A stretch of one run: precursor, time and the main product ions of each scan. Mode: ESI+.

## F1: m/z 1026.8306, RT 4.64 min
Peak,Product m/z,norm. int.
1,86.0960,2
2,126.0199,3
3,159.1160,2
4,187.1026,2
5,207.0651,2
6,229.1540,5
7,244.1293,2
8,260.1707,2
9,263.1346,3
10,316.0818,2
11,318.0919,3
12,337.2543,9
13,338.2605,2
14,462.1171,2
15,462.2677,100
16,463.2719,14
17,464.2805,3
18,471.2556,2
19,472.2544,2
20,480.2790,72
21,481.2905,4
22,482.2766,2
23,498.1874,2
24,498.2877,67
25,499.2837,5
26,516.2985,27
27,517.3117,2
28,524.2473,2
29,538.2694,3
30,765.6749,2
31,769.2145,2
32,769.4432,5
33,853.0931,2
34,920.2869,3
35,977.4888,2
36,1024.1860,2

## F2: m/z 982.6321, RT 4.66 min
Peak,Product m/z,norm. int.
1,159.0924,7
2,168.0667,4
3,173.0900,6
4,177.0533,7
5,190.0505,6
6,207.0673,11
7,208.0596,5
8,212.1002,6
9,229.1552,7
10,260.0987,4
11,263.1403,7
12,265.1035,5
13,286.1405,6
14,330.1645,5
15,337.2519,17
16,345.2075,5
17,418.1674,5
18,430.2925,5
19,462.2705,100
20,463.2691,42
21,464.2789,13
22,478.2596,8
23,480.2788,79
24,481.2824,26
25,488.1931,5
26,498.2903,38
27,499.2904,20
28,500.3231,6
29,501.2904,5
30,502.2579,5
31,516.3000,26
32,517.2851,8
33,518.3062,5
34,538.2753,5
35,563.2267,5
36,937.3147,4

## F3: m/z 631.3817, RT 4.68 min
Peak,Product m/z,norm. int.
1,104.0549,12
2,110.0524,11
3,110.0734,18
4,120.0813,22
5,129.1024,48
6,156.0793,9
7,159.0932,22
8,180.1035,23
9,183.1515,20
10,185.1360,9
11,187.0816,9
12,196.1449,10
13,199.1082,12
14,199.1843,9
15,201.1244,12
16,203.1396,10
17,211.1434,10
18,213.1303,13
19,214.1565,70
20,215.1581,22
21,217.1233,13
22,224.1421,14
23,225.1360,9
24,226.1236,13
25,242.1535,31
26,277.1591,100
27,278.1565,26
28,279.1449,10
29,282.1846,10
30,294.1462,9
31,294.1886,11
32,343.1510,9
33,355.2516,20
34,356.2363,12
35,379.1974,10
36,390.2865,9

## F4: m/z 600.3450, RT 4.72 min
Peak,Product m/z,norm. int.
1,86.0945,16
2,101.1087,7
3,129.1060,11
4,130.0614,6
5,150.0575,4
6,155.0810,8
7,159.0863,4
8,175.1294,4
9,183.1468,7
10,184.0763,4
11,187.1096,6
12,189.0880,5
13,197.1272,9
14,199.1828,7
15,200.1396,5
16,201.1230,5
17,211.1423,9
18,213.0855,6
19,217.1339,9
20,219.1527,5
21,227.1371,7
22,227.1728,10
23,229.0990,4
24,229.1535,14
25,239.1437,5
26,240.1401,6
27,245.1221,6
28,251.1504,5
29,263.1387,100
30,264.1433,17
31,265.1429,4
32,291.1616,5
33,338.2608,6
34,376.2253,9
35,462.2820,9
36,463.2737,5

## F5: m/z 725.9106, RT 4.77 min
Peak,Product m/z,norm. int.
1,86.0934,18
2,120.0829,11
3,136.0749,10
4,159.0729,13
5,159.1108,10
6,173.1287,24
7,187.1056,19
8,189.0860,11
9,201.1230,51
10,215.1380,16
11,229.1539,20
12,231.1662,100
13,232.1736,11
14,244.1272,13
15,270.1421,37
16,288.1546,13
17,332.2107,21
18,419.2481,32
19,420.2521,12
20,428.2204,13
21,458.2600,16
22,462.2655,18
23,507.7881,40
24,508.2916,13
25,509.2608,11
26,516.7998,17
27,517.2918,16
28,551.7924,10
29,592.8094,28
30,593.3173,21
31,601.8155,26
32,602.3257,22
33,651.3618,17
34,651.8692,11
35,662.3452,10
36,725.9187,25

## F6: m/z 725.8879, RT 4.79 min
Peak,Product m/z,norm. int.
1,116.0675,13
2,120.0782,23
3,129.0943,28
4,159.0696,15
5,171.0694,18
6,173.1191,22
7,189.0800,13
8,201.1143,29
9,215.1358,62
10,229.1472,17
11,231.1630,100
12,232.1630,30
13,240.1204,14
14,242.1441,13
15,244.1172,16
16,252.1271,27
17,254.1380,17
18,263.1318,14
19,270.1328,45
20,272.1537,14
21,288.1433,36
22,332.2078,25
23,375.1832,26
24,387.1689,17
25,419.2409,54
26,420.2453,13
27,474.2404,29
28,507.7762,17
29,515.2639,16
30,551.2787,20
31,592.7946,26
32,593.3056,21
33,602.2835,18
34,605.3252,15
35,651.3375,36
36,662.3170,16

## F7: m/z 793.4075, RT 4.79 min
Peak,Product m/z,norm. int.
1,86.0991,15
2,199.1767,11
3,200.1561,7
4,227.1723,44
5,228.1773,11
6,229.1504,6
7,263.1343,64
8,264.1383,12
9,281.2137,6
10,326.2415,51
11,327.2466,12
12,362.1958,11
13,373.1794,6
14,390.2415,7
15,397.3213,6
16,401.2133,8
17,419.2192,26
18,420.2200,6
19,425.3060,30
20,426.3117,16
21,462.2657,10
22,463.2631,9
23,464.2657,7
24,475.2870,9
25,504.3060,30
26,505.3112,7
27,514.3013,19
28,515.2919,9
29,532.2235,12
30,532.3047,100
31,533.2972,49
32,546.3331,8
33,588.3627,27
34,589.3738,12
35,619.3109,8
36,793.4019,8

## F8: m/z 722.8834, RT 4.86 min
Peak,Product m/z,norm. int.
1,86.0948,13
2,120.0789,10
3,129.1044,9
4,136.0722,6
5,141.0961,10
6,169.0559,7
7,169.0965,11
8,187.0691,75
9,229.1487,8
10,243.1749,8
11,254.1476,27
12,255.1525,7
13,260.1938,19
14,263.1391,7
15,265.1535,7
16,272.1554,39
17,273.1603,7
18,282.1333,6
19,282.1527,10
20,282.1826,5
21,300.1511,100
22,301.1535,15
23,375.2188,21
24,397.2065,7
25,422.2375,7
26,432.2288,6
27,450.2235,14
28,462.2584,6
29,468.2387,8
30,469.2563,7
31,488.3071,10
32,573.3140,27
33,573.8096,33
34,574.3174,6
35,581.3366,8
36,722.8731,13

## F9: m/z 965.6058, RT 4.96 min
Peak,Product m/z,norm. int.
1,149.1321,4
2,166.0902,3
3,183.1604,4
4,205.0967,3
5,208.0583,9
6,227.1431,7
7,254.1987,4
8,300.0887,4
9,301.1159,5
10,306.1422,3
11,337.2458,14
12,339.2517,5
13,410.4418,3
14,412.2063,6
15,412.2770,100
16,413.2815,15
17,414.2767,7
18,430.2885,77
19,431.2903,16
20,432.2881,4
21,448.2982,50
22,449.2957,19
23,450.3058,5
24,464.2737,54
25,465.2816,17
26,466.1907,6
27,466.3066,81
28,467.3151,29
29,468.3161,7
30,482.2835,6
31,484.2801,4
32,504.2733,5
33,520.3026,3
34,522.2750,7
35,641.7938,3
36,728.4270,4

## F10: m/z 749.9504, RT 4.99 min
Peak,Product m/z,norm. int.
1,288.1308,1
2,339.2733,2
3,462.2638,2
4,464.2789,100
5,465.2819,23
6,466.2840,5
7,467.2924,2
8,480.2765,2
9,482.2889,30
10,483.2937,9
11,484.2887,2
12,485.2836,1
13,500.2962,7
14,501.2975,2

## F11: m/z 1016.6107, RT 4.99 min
Peak,Product m/z,norm. int.
1,126.0216,2
2,337.2429,2
3,340.1587,2
4,462.2650,19
5,463.2683,6
6,464.1715,2
7,464.2793,100
8,465.2844,30
9,466.2793,16
10,467.2770,2
11,480.2749,23
12,481.2726,5
13,482.2889,48
14,483.2967,18
15,484.2919,3
16,485.2760,2
17,486.2576,3
18,487.2698,2
19,498.2937,14
20,499.2835,4
21,500.2968,14
22,501.3061,5
23,502.3054,3
24,516.2990,6
25,517.3142,7
26,518.3210,2
27,520.2630,3
28,522.2817,17
29,523.2943,5
30,524.2922,3
31,981.5807,3
32,983.5007,2
33,999.5873,5
34,1000.5864,5
35,1001.5904,3
36,1013.5256,2

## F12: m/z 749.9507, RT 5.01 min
Peak,Product m/z,norm. int.
1,202.1697,1
2,208.0641,1
3,215.1801,1
4,279.1299,1
5,300.1275,1
6,339.2660,1
7,354.1779,1
8,462.2748,1
9,464.2800,100
10,465.2843,28
11,466.2786,8
12,467.2814,2
13,482.2891,22
14,483.2929,9
15,484.2931,2
16,498.2880,1
17,500.3016,4
18,501.3062,2
19,502.3061,2

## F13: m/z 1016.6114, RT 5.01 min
Peak,Product m/z,norm. int.
1,337.2583,3
2,339.2639,2
3,462.1636,2
4,462.2637,29
5,463.2706,5
6,464.2790,100
7,465.2805,34
8,466.2833,14
9,480.2697,20
10,481.2809,7
11,482.2223,3
12,482.2892,45
13,483.2924,15
14,484.2933,5
15,496.2761,2
16,498.2838,16
17,499.2852,4
18,500.2407,2
19,500.3010,27
20,501.3036,4
21,502.3297,2
22,504.2709,4
23,516.2950,11
24,517.3082,3
25,517.3327,4
26,518.3259,2
27,520.2816,3
28,522.2838,26
29,523.2894,4
30,641.2245,2
31,870.7308,2
32,983.5551,2
33,999.5928,5
34,1000.5952,3
35,1001.6027,2
36,1016.6053,2

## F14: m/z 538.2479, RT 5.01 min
Peak,Product m/z,norm. int.
1,86.0949,7
2,126.0252,10
3,132.0802,7
4,136.0752,8
5,138.0995,11
6,141.0166,7
7,148.0046,16
8,148.9892,6
9,150.0942,7
10,151.0802,13
11,162.1023,9
12,181.0997,8
13,189.1283,8
14,194.1220,11
15,198.1238,6
16,199.1469,6
17,205.0955,7
18,228.1011,6
19,245.1531,7
20,262.1537,9
21,273.1818,8
22,359.2260,8
23,371.1990,6
24,394.3179,8
25,439.2965,9
26,457.3047,18
27,486.3078,6
28,487.3166,9
29,502.2238,9
30,504.2763,7
31,520.2313,19
32,521.2441,12
33,523.3211,14
34,533.2437,9
35,536.2241,9
36,538.2466,100

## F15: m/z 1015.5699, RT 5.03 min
Peak,Product m/z,norm. int.
1,207.0628,3
2,229.1485,4
3,325.1695,3
4,331.1164,3
5,462.2544,33
6,463.2632,11
7,464.2701,100
8,465.2746,29
9,466.2686,14
10,480.2686,19
11,481.2812,6
12,482.2798,48
13,483.2844,14
14,484.2725,5
15,498.2778,18
16,499.2901,4
17,500.2910,17
18,501.2860,5
19,502.2870,4
20,504.2650,3
21,514.2827,2
22,516.2791,12
23,517.2783,4
24,517.3240,5
25,519.3105,3
26,522.2064,4
27,522.2668,16
28,523.2727,6
29,524.2624,4
30,828.7654,3
31,925.9032,3
32,981.5671,3
33,983.0150,3
34,999.5806,6
35,1000.5817,3
36,1013.4556,3

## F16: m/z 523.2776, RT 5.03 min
Peak,Product m/z,norm. int.
1,86.0934,3
2,105.0693,2
3,125.0952,2
4,129.1007,4
5,137.0598,3
6,137.1376,2
7,148.0003,100
8,149.0042,2
9,150.0001,6
10,158.0945,2
11,169.0663,2
12,170.0909,3
13,184.0676,2
14,184.1608,2
15,189.1374,2
16,201.1192,2
17,210.0387,2
18,225.1747,2
19,226.0136,2
20,227.1020,3
21,229.1540,3
22,230.0366,3
23,233.1634,2
24,239.1381,2
25,239.1705,2
26,313.1423,2
27,339.1783,2
28,361.2394,5
29,362.2420,3
30,464.2729,3
31,486.2545,39
32,487.2533,16
33,488.2391,4
34,504.2603,11
35,505.2722,3
36,505.3376,2

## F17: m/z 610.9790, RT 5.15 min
Peak,Product m/z,norm. int.
1,86.0946,7
2,109.1019,8
3,120.0775,6
4,129.1008,14
5,132.0778,7
6,136.0750,9
7,141.1014,6
8,143.1105,5
9,159.1152,6
10,164.1040,5
11,173.1295,13
12,177.0551,13
13,183.1144,6
14,187.1003,6
15,187.1418,6
16,199.1738,5
17,200.1770,7
18,201.1218,100
19,202.1224,9
20,211.1046,7
21,215.1364,7
22,221.0951,6
23,229.1193,23
24,229.1510,5
25,230.1046,5
26,243.1282,5
27,245.1263,6
28,258.1437,5
29,259.1447,5
30,260.1442,7
31,279.0729,6
32,279.1021,9
33,380.1505,13
34,486.3051,5
35,555.2361,5
36,590.2572,6

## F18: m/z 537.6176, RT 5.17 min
Peak,Product m/z,norm. int.
1,129.1020,8
2,136.0741,18
3,137.0778,5
4,141.1002,8
5,148.0048,8
6,156.0999,14
7,158.0929,6
8,169.1311,7
9,171.0751,11
10,175.1171,9
11,183.1072,12
12,184.0722,9
13,189.0886,6
14,201.1225,100
15,201.1634,5
16,202.1248,11
17,217.0794,16
18,229.1166,17
19,230.1216,7
20,260.1450,10
21,361.2330,6
22,379.2969,11
23,380.1436,23
24,392.1915,6
25,400.3308,6
26,405.1943,5
27,463.2615,6
28,484.2480,7
29,501.2563,5
30,502.2503,12
31,502.3390,6
32,503.2604,6
33,504.2808,6
34,518.2883,16
35,519.3015,7
36,522.3178,5

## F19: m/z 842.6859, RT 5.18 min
Peak,Product m/z,norm. int.
1,120.0662,5
2,136.0730,8
3,143.1206,5
4,150.0579,7
5,159.0916,11
6,196.0948,6
7,203.0956,6
8,204.0792,6
9,207.0630,6
10,214.0882,8
11,214.1146,20
12,227.1701,5
13,229.1472,5
14,240.1252,5
15,245.1278,7
16,248.1154,6
17,285.1602,7
18,298.1751,7
19,300.1646,6
20,300.2089,5
21,358.2145,5
22,361.2817,10
23,379.2881,100
24,380.2959,19
25,381.3035,7
26,394.1997,6
27,412.2163,6
28,438.2245,6
29,462.2452,6
30,467.2751,6
31,480.2689,6
32,494.2715,7
33,504.3024,10
34,508.2767,5
35,636.3448,5
36,786.4592,6

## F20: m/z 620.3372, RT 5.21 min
Peak,Product m/z,norm. int.
1,125.9928,6
2,129.1042,5
3,199.1776,6
4,201.1017,7
5,229.1008,5
6,235.1112,3
7,267.9378,3
8,269.9357,6
9,288.9271,4
10,290.0007,4
11,290.9250,9
12,291.9374,6
13,311.9527,3
14,329.9538,3
15,331.9529,5
16,333.9492,4
17,342.1814,5
18,351.9636,8
19,352.9365,4
20,353.9578,5
21,371.9604,3
22,373.9599,4
23,393.9653,20
24,413.9721,15
25,415.9703,10
26,455.9863,19
27,457.9774,5
28,475.9857,21
29,477.9871,37
30,478.9764,4
31,493.9926,4
32,539.9312,4
33,540.0057,100
34,541.0064,11
35,558.0157,28
36,559.0216,6

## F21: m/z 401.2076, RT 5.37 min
Peak,Product m/z,norm. int.
1,91.0555,3
2,99.0245,5
3,110.9929,4
4,116.0155,9
5,122.0553,6
6,129.1003,4
7,139.0188,5
8,140.0178,3
9,143.1167,5
10,146.0984,3
11,149.0276,3
12,155.0330,4
13,161.1290,4
14,195.1007,4
15,204.1720,3
16,210.1257,3
17,213.1409,5
18,220.1683,5
19,222.1805,100
20,223.1351,3
21,223.1858,11
22,235.1426,3
23,238.1655,3
24,239.1387,14
25,240.1891,9
26,246.1838,3
27,255.1416,3
28,262.1654,12
29,263.1830,4
30,274.1682,5
31,280.1664,24
32,281.1463,4
33,298.1799,6
34,308.1601,11
35,309.1588,4
36,341.1812,4

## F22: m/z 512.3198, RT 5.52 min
Peak,Product m/z,norm. int.
1,79.0534,3
2,86.0743,2
3,86.0958,7
4,98.9785,3
5,99.0761,2
6,102.0453,3
7,104.1052,28
8,105.1182,3
9,110.0695,3
10,120.0749,2
11,121.1002,3
12,124.9949,10
13,126.0211,4
14,129.0520,2
15,129.0990,4
16,130.1067,2
17,135.0965,3
18,144.0875,4
19,157.1519,2
20,184.0729,100
21,185.0540,4
22,185.0854,4
23,186.0713,6
24,196.1531,2
25,199.1480,3
26,207.1150,2
27,210.0870,2
28,210.1710,2
29,222.1518,2
30,227.1702,3
31,253.1599,3
32,261.2054,3
33,291.2535,2
34,319.1677,2
35,494.2733,4
36,494.3424,2

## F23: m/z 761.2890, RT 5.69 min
Peak,Product m/z,norm. int.
1,287.1185,1
2,298.9079,4
3,298.9455,3
4,298.9890,4
5,299.1125,100
6,299.9121,1
7,299.9837,1
8,300.1240,22
9,301.1133,3
10,474.8125,1
11,474.9024,1
12,474.9752,3
13,475.1197,39
14,476.1249,11
15,477.1219,2
16,477.1638,1
17,585.2064,1

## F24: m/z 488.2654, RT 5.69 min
Peak,Product m/z,norm. int.
1,84.0423,7
2,86.0738,5
3,86.0918,18
4,91.0545,5
5,116.0661,100
6,119.0748,5
7,126.0464,5
8,127.0510,5
9,137.0995,6
10,161.1265,7
11,163.0884,6
12,173.0943,5
13,179.1276,5
14,184.0700,5
15,184.0996,5
16,207.0785,5
17,232.1254,28
18,233.1037,9
19,260.1329,6
20,327.2042,5
21,441.2879,5
22,443.3105,20
23,444.3029,12
24,460.2942,5

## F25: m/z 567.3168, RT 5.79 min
Peak,Product m/z,norm. int.
1,103.0558,6
2,116.0694,17
3,126.0486,5
4,127.0863,5
5,129.0984,8
6,132.0820,10
7,143.1140,10
8,169.1265,5
9,173.0881,7
10,178.0848,8
11,198.0875,40
12,199.1005,9
13,200.0888,8
14,226.0804,100
15,227.0832,26
16,229.1484,5
17,239.1780,6
18,267.1752,5
19,283.1769,8
20,286.1775,6
21,289.2044,6
22,311.1753,9
23,339.1601,13
24,340.1704,9
25,345.1278,5
26,547.4224,5

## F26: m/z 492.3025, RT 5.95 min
Peak,Product m/z,norm. int.
1,84.0801,4
2,86.0965,3
3,101.0673,3
4,104.1049,9
5,105.1085,3
6,110.0689,20
7,116.0644,3
8,131.0826,5
9,135.0751,3
10,135.1159,4
11,136.0852,7
12,144.1052,4
13,146.9885,3
14,155.1150,5
15,156.0387,4
16,156.0760,31
17,157.0800,8
18,184.0723,100
19,185.0754,5
20,211.2103,5
21,217.0446,4
22,219.1188,3
23,227.1489,3
24,240.2367,5
25,245.1534,3
26,285.2470,4
27,295.2131,3
28,309.2451,6
29,336.1662,3
30,338.2100,4
31,431.2007,4

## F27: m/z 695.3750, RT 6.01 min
Peak,Product m/z,norm. int.
1,95.0816,5
2,105.0697,9
3,109.1003,5
4,119.0873,5
5,121.0998,7
6,123.1149,7
7,135.1158,23
8,147.1155,6
9,149.1288,14
10,150.1366,5
11,157.0938,5
12,159.1140,7
13,161.1294,6
14,163.0615,8
15,163.1499,5
16,173.1316,13
17,175.1459,4
18,177.1246,5
19,177.1595,6
20,178.1651,4
21,187.0725,5
22,187.1459,9
23,242.1106,4
24,243.2081,23
25,244.2096,6
26,261.2188,100
27,262.2216,14
28,310.1512,5
29,320.1229,13
30,335.2498,10
31,353.2652,24
32,354.2697,6
33,356.1520,5
34,377.1466,5
35,491.1849,4
36,537.3007,5

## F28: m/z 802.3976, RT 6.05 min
Peak,Product m/z,norm. int.
1,104.1050,16
2,109.0984,5
3,120.0821,4
4,130.0886,4
5,136.0722,9
6,152.0720,6
7,153.0703,4
8,159.0721,4
9,170.0581,5
10,188.0892,5
11,206.0989,4
12,220.0380,6
13,237.1306,5
14,245.1248,4
15,261.1466,4
16,265.0902,4
17,277.2223,4
18,294.0744,5
19,299.1257,4
20,337.2377,5
21,337.2711,32
22,338.2727,6
23,431.2089,38
24,438.1837,4
25,490.2829,100
26,491.2856,16
27,492.2639,5
28,495.3553,4
29,538.2886,10
30,556.2953,26
31,557.3115,7
32,586.3118,6
33,587.2946,9
34,604.3251,8
35,766.3933,6
36,802.3893,4

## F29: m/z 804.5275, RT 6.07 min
Peak,Product m/z,norm. int.
1,86.0980,1
2,101.0735,2
3,104.1062,25
4,105.1066,5
5,110.0709,2
6,136.0675,1
7,143.1184,2
8,147.0672,1
9,155.0800,2
10,170.1359,1
11,184.0699,5
12,185.1586,1
13,218.0535,1
14,220.0375,1
15,244.0903,1
16,244.1179,1
17,336.2195,1
18,337.2638,3
19,369.7069,1
20,431.1380,2
21,431.2138,33
22,432.2198,7
23,433.2189,2
24,437.1856,2
25,439.1801,2
26,467.1789,2
27,490.2859,100
28,491.2300,3
29,491.2921,24
30,492.2964,3
31,538.2870,1
32,556.2959,5
33,557.3189,1
34,584.2102,2
35,586.2957,2
36,787.3821,1

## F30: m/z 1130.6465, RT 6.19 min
Peak,Product m/z,norm. int.
1,104.1049,1
2,133.0538,1
3,198.0521,2
4,216.0641,1
5,217.0665,1
6,244.0869,2
7,263.2324,3
8,311.2551,23
9,312.2642,3
10,316.1613,1
11,337.2725,5
12,338.2712,2
13,344.1383,1
14,357.1570,1
15,391.2256,2
16,392.2241,1
17,434.2033,1
18,434.2644,12
19,435.2404,3
20,435.2700,4
21,452.2747,100
22,453.2760,21
23,454.2331,2
24,454.2765,5
25,481.2457,1
26,492.2906,1
27,494.3200,1
28,494.3512,1
29,512.2596,1
30,518.3198,11
31,519.3193,3
32,522.2689,3
33,702.3955,1
34,979.2117,1
35,1060.0927,2
36,1128.3972,2

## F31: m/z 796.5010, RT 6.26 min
Peak,Product m/z,norm. int.
1,86.0968,2
2,104.0545,1
3,104.1067,46
4,105.0905,1
5,105.1086,4
6,113.0769,1
7,117.0689,1
8,131.0802,1
9,146.9810,2
10,151.0745,1
11,183.1069,1
12,184.0703,4
13,201.1413,1
14,311.1648,1
15,330.1452,1
16,333.1820,1
17,372.1592,2
18,395.2693,1
19,427.2765,1
20,457.2309,48
21,457.9728,1
22,458.1635,1
23,458.2310,13
24,459.2321,3
25,476.3138,2
26,494.2925,2
27,494.3246,2
28,495.3251,5
29,496.3206,1
30,507.7692,1
31,516.1658,1
32,516.3044,100
33,516.4689,1
34,517.3003,19
35,518.2903,3
36,518.3197,3

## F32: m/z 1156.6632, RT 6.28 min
Peak,Product m/z,norm. int.
1,337.2731,98
2,338.1813,2
3,338.2785,24
4,339.2828,3
5,460.2825,3
6,478.2948,100
7,479.2984,27
8,480.3024,3
9,494.3257,1

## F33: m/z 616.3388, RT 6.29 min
Peak,Product m/z,norm. int.
1,84.0837,2
2,95.0875,3
3,109.1050,2
4,113.0594,2
5,132.0839,2
6,151.1474,3
7,152.0668,2
8,166.0633,2
9,182.0178,3
10,184.0661,8
11,184.1159,3
12,185.0871,2
13,187.0724,2
14,188.0698,4
15,188.0890,11
16,201.1219,3
17,213.1214,2
18,220.0390,11
19,221.0441,3
20,221.2223,2
21,239.2332,3
22,240.2329,3
23,242.1688,2
24,257.2469,3
25,257.2793,3
26,267.0063,2
27,268.0632,6
28,280.2531,3
29,286.0585,4
30,299.1576,2
31,304.0823,3
32,313.2704,100
33,314.2673,22
34,315.2767,4
35,337.2678,2
36,354.3062,2

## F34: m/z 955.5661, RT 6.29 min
Peak,Product m/z,norm. int.
1,84.0416,2
2,104.0928,1
3,110.0708,1
4,138.1374,2
5,164.0628,2
6,173.0168,1
7,179.1446,1
8,185.0823,1
9,198.0336,1
10,216.0636,2
11,242.1458,1
12,245.2265,1
13,246.2192,2
14,254.1664,1
15,261.1736,1
16,263.2393,2
17,288.1126,1
18,306.2763,1
19,311.2477,2
20,336.1691,1
21,337.2684,100
22,338.2729,19
23,339.2765,3
24,355.2844,3
25,476.2682,1
26,476.3065,2
27,478.2083,2
28,478.2910,26
29,479.2415,1
30,479.2909,6
31,480.3031,2
32,482.3544,1
33,494.3216,4
34,518.3299,1
35,775.4625,1
36,815.2537,1

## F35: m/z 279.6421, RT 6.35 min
Peak,Product m/z,norm. int.
1,82.9819,8
2,86.0943,8
3,87.0998,8
4,98.9786,10
5,104.1066,23
6,104.9987,4
7,110.9729,5
8,112.9881,17
9,118.9217,9
10,124.9946,41
11,135.9194,4
12,136.9286,18
13,146.9932,5
14,149.0123,8
15,154.9375,4
16,162.8596,4
17,162.9412,12
18,171.0313,4
19,172.9529,9
20,175.1503,4
21,180.9512,6
22,181.0186,21
23,184.0688,100
24,185.0786,4
25,190.9543,13
26,192.9515,9
27,198.9624,11
28,207.1051,5
29,213.0776,4
30,214.9607,8
31,216.9767,20
32,223.0754,6
33,228.9736,13
34,240.0951,42
35,241.0995,6
36,254.9854,4

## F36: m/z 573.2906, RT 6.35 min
Peak,Product m/z,norm. int.
1,55.9699,2
2,79.0525,1
3,83.0814,1
4,86.1023,2
5,91.0528,1
6,95.0827,5
7,97.1013,1
8,98.9809,16
9,109.0237,4
10,109.0965,4
11,120.0815,1
12,121.0850,1
13,123.1102,3
14,151.1390,1
15,155.0046,31
16,159.1091,1
17,173.0133,6
18,181.1465,1
19,184.0680,5
20,186.0943,1
21,188.0677,2
22,189.1182,2
23,221.2310,1
24,239.2271,6
25,241.1495,1
26,244.0243,1
27,253.0868,1
28,257.2393,1
29,261.0325,6
30,313.2647,100
31,314.1364,1
32,314.2652,32
33,315.2633,3
34,317.0392,1
35,335.0424,1
36,388.2706,2

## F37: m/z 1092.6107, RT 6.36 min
Peak,Product m/z,norm. int.
1,184.0626,88
2,185.0507,7
3,337.2295,3
4,337.2870,2
5,412.2927,2
6,458.2091,2
7,460.2651,2
8,478.1675,2
9,478.2470,11
10,478.2997,4
11,479.2944,2
12,482.3078,2
13,502.2550,3
14,502.2878,4
15,502.3629,2
16,520.1874,3
17,520.3148,100
18,521.2916,35
19,521.3723,14
20,522.2524,2
21,522.3220,5
22,522.3638,3
23,523.3376,2
24,532.2184,7
25,542.2923,2
26,544.3230,4
27,550.2978,2
28,568.4044,2
29,570.2707,2
30,580.2628,2
31,580.3312,3
32,598.3745,2
33,599.3118,2
34,610.3335,2
35,616.3079,9
36,617.3093,5

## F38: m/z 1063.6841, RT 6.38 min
Peak,Product m/z,norm. int.
1,184.0690,100
2,185.0724,6
3,198.0852,1
4,478.2875,2
5,479.2862,1
6,520.1738,1
7,520.2505,6
8,520.3307,51
9,521.3374,17
10,522.3353,4
11,526.3203,1
12,534.3411,2
13,542.3181,2
14,544.1729,1
15,544.2393,5
16,544.3313,55
17,545.2320,1
18,545.3359,13
19,546.3333,3
20,590.3177,1

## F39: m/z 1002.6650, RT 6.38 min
Peak,Product m/z,norm. int.
1,104.1104,5
2,184.0716,100
3,185.0734,12
4,186.0774,3
5,337.2679,13
6,338.2802,4
7,361.2744,5
8,385.2693,21
9,386.2632,3
10,386.2847,3
11,460.2746,8
12,461.2872,3
13,478.2293,7
14,478.2852,39
15,479.2896,10
16,482.2197,2
17,482.3186,24
18,483.3219,8
19,484.3194,3
20,500.2654,3
21,500.2918,3
22,501.2846,3
23,502.2874,12
24,503.2841,2
25,508.2802,13
26,520.3324,63
27,521.3367,65
28,522.3394,19
29,524.2788,5
30,526.1619,3
31,526.2280,17
32,526.2838,72
33,527.2902,27
34,528.2902,4
35,544.3362,4
36,568.3231,4

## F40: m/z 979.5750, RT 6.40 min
Peak,Product m/z,norm. int.
1,132.0992,3
2,173.0081,3
3,184.0679,8
4,198.0184,3
5,216.0580,8
6,287.2418,3
7,307.2779,3
8,337.2133,6
9,337.2668,33
10,338.2613,11
11,339.2408,3
12,339.2737,4
13,361.2616,28
14,362.2733,8
15,363.2784,3
16,400.1826,2
17,417.2550,3
18,441.2378,3
19,460.2661,16
20,461.2741,3
21,478.1430,3
22,478.2183,3
23,478.2826,80
24,479.2884,17
25,482.3147,10
26,483.3398,3
27,484.2633,11
28,485.2850,5
29,500.2762,6
30,501.2714,5
31,502.2864,100
32,503.2902,27
33,504.3011,13
34,527.2758,3
35,544.3366,8
36,616.3461,4

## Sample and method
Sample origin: Mus musculus
MS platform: maXis
Health: healthy
Method: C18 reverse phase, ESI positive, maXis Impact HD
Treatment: gavage of Taurocholic acid
Extract: methanol-water (7:3)
Background: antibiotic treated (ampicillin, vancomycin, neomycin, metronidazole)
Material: jejunum
Dataset: Antibiotic Mice All Tissue
